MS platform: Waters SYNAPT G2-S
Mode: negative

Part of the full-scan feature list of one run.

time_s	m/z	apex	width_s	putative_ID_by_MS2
131	193.050	7.3e4	12
131	359.134	5.1e4	17
131	181.050	4.3e4	17
131	247.028	1.7e4	29
131	287.022	1.4e4	17
131	163.040	1.2e4	22
131	134.037	9.7e3	17
131	341.086	6.7e3	24
131	447.058	6.7e3	25
131	149.061	5.0e3	25
131	317.086	3.7e3	17
131	213.077	3.0e3	45
131	333.118	2.7e3	20
131	239.056	2.2e3	32
131	167.071	2.2e3	17
136	245.012	1.1e5	13
136	361.150	8.4e4	25
136	369.082	4.9e4	17
136	369.027	2.5e4	20
136	415.160	1.5e4	25
136	345.155	1.2e4	13
136	357.118	1.0e4	24
136	252.087	9.7e3	24
136	179.035	8.7e3	29
136	255.088	6.3e3	17
136	215.092	6.0e3	17
136	399.128	5.4e3	25
136	165.056	5.2e3	17
136	153.019	5.1e3	20
136	385.113	5.1e3	29
136	429.137	4.8e3	17
136	272.023	3.0e3	32
136	260.023	3.0e3	37
136	355.102	2.6e3	25
136	445.207	2.4e3	50
136	425.107	2.1e3	58
136	225.076	1.9e3	69
140	212.002	1.4e6	17	Indoxyl sulfate, C8H7NO4S [M-H]-
140	218.997	2.4e5	13	C7H7O6S-
140	275.023	2.0e5	17
140	203.002	1.0e5	13	C7H7O5S-
140	242.996	5.6e4	20
140	371.097	3.8e4	17
140	377.144	2.4e4	17
140	135.045	1.1e4	25
140	195.066	7.1e3	20
140	161.024	5.9e3	17
140	151.040	5.6e3	29
140	393.079	5.2e3	29
140	305.069	3.3e3	20
144	178.051	3.1e6	12	C9H8NO3-
144	263.103	3.5e5	24	C13H15N2O4-
144	145.062	9.1e4	20
144	383.043	6.7e4	16
144	250.072	4.5e4	20
144	295.129	4.5e4	25
144	289.038	2.4e4	12
144	401.180	2.4e4	20
144	242.013	1.3e4	32
144	206.082	8.2e3	32
144	167.036	6.8e3	20
144	403.160	6.4e3	29
144	217.108	6.1e3	20
144	162.056	4.8e3	20
144	405.212	3.8e3	20
144	369.118	2.8e3	29
144	128.035	2.7e3	32
144	341.033	2.3e3	37
144	443.191	2.0e3	29
144	299.023	2.0e3	29
148	287.023	5.6e5	17
148	413.144	1.0e5	12	C19H25O10-
148	241.119	3.9e4	20
148	373.113	3.7e4	20
148	207.066	3.5e4	17
148	191.056	1.4e4	20
148	175.025	1.3e4	66
148	399.165	1.2e4	20
148	191.035	9.1e3	16
148	371.134	9.0e3	17
148	395.095	8.9e3	20
148	197.082	7.1e3	17
148	335.134	6.9e3	20
148	525.123	4.7e3	17
148	481.131	4.1e3	24
148	442.158	4.0e3	15
148	361.113	3.6e3	20
152	415.032	1.7e4	17
152	259.118	1.6e4	20
152	150.056	1.5e4	45
152	160.040	1.0e4	41
152	261.043	7.2e3	29
152	281.100	5.7e3	20
152	301.038	5.4e3	15
152	209.082	3.9e3	29
152	335.077	2.9e3	15
152	257.103	2.4e3	20
152	325.039	2.3e3	29
152	305.105	2.3e3	24
156	367.103	9.9e4	25	C17H19O9-
156	271.028	3.4e4	20
156	259.028	1.5e4	20
156	257.012	1.4e4	17
156	193.035	1.1e4	25
156	215.092	6.3e3	17
156	435.091	6.3e3	24
156	389.085	5.7e3	37
156	199.097	3.5e3	50
156	439.122	3.2e3	17
156	455.154	2.9e3	20
156	237.075	2.8e3	17
160	201.113	4.2e4	17
160	387.165	2.0e4	13
160	192.067	1.0e4	17
160	130.087	6.6e3	24
160	343.139	5.7e3	20
160	164.072	4.5e3	21
160	269.101	4.3e3	20
160	405.176	4.1e3	17
160	190.051	3.6e3	32
160	225.113	2.4e3	36
165	203.002	2.9e5	13	C7H7O5S-
165	350.087	3.2e4	17
165	123.045	3.1e4	17
165	345.155	1.9e4	17
165	427.123	1.7e4	24
165	239.090	1.1e4	24
165	191.035	6.3e3	20
165	449.106	5.2e3	24
165	183.066	3.8e3	28
165	349.149	3.0e3	20
165	409.111	2.8e3	24
165	421.170	2.8e3	29
165	179.071	2.2e3	52
168	427.196	5.8e4	17
168	341.123	1.3e4	29
168	243.124	1.1e4	20	C12H19O5-
168	151.040	9.5e3	17
168	177.055	7.8e3	21
168	495.183	6.0e3	24
168	329.033	3.6e3	33
168	235.060	3.4e3	28
168	265.105	3.2e3	25
168	385.111	2.9e3	17
168	347.134	2.9e3	41
168	431.189	2.5e3	20
168	251.092	2.4e3	28
168	241.108	2.3e3	42
168	189.056	2.1e3	17
173	187.007	5.5e6	12	C7H7O4S-
173	107.050	4.3e5	12
173	283.081	2.8e4	24
173	173.081	6.0e3	20
173	527.247	3.2e3	57
173	359.079	1.9e3	20
177	495.221	6.3e4	24
177	273.006	3.4e4	17	C10H9O7S-
177	195.066	2.7e4	20
177	217.017	6.4e3	28
177	557.258	3.0e3	28
177	263.053	2.6e3	20
177	345.118	2.1e3	15
180	203.002	9.2e4	12	C7H7O5S-
180	373.113	2.5e4	20
180	395.094	1.4e4	12
180	123.045	1.3e4	15
180	227.128	4.4e3	24
180	573.180	4.1e3	37
185	161.024	5.5e4	28
185	375.128	3.7e4	17
185	165.055	1.7e4	17
185	401.141	1.5e4	17
185	397.110	1.1e4	17
185	255.134	6.6e3	20
185	403.195	2.4e3	17
185	287.149	2.0e3	21
185	373.146	1.9e3	21
188	193.050	5.6e4	17	C10H9O4-
188	427.195	1.9e4	17
188	207.064	1.5e4	17
188	283.027	1.4e4	25
188	401.180	7.2e3	17
188	403.159	6.0e3	33
188	429.210	3.5e3	37
188	439.123	3.0e3	17
188	275.022	2.5e3	25
188	205.050	2.3e3	25
188	431.226	1.9e3	37
188	164.071	1.9e3	21
193	267.134	7.8e3	17
193	237.112	6.9e3	13
193	243.123	5.7e3	20
193	239.090	5.6e3	17
193	212.002	5.2e3	24
193	497.238	3.8e3	21
193	349.148	2.8e3	12
193	265.105	2.6e3	20
193	357.118	2.4e3	20
193	299.160	2.4e3	28
193	499.218	1.9e3	17
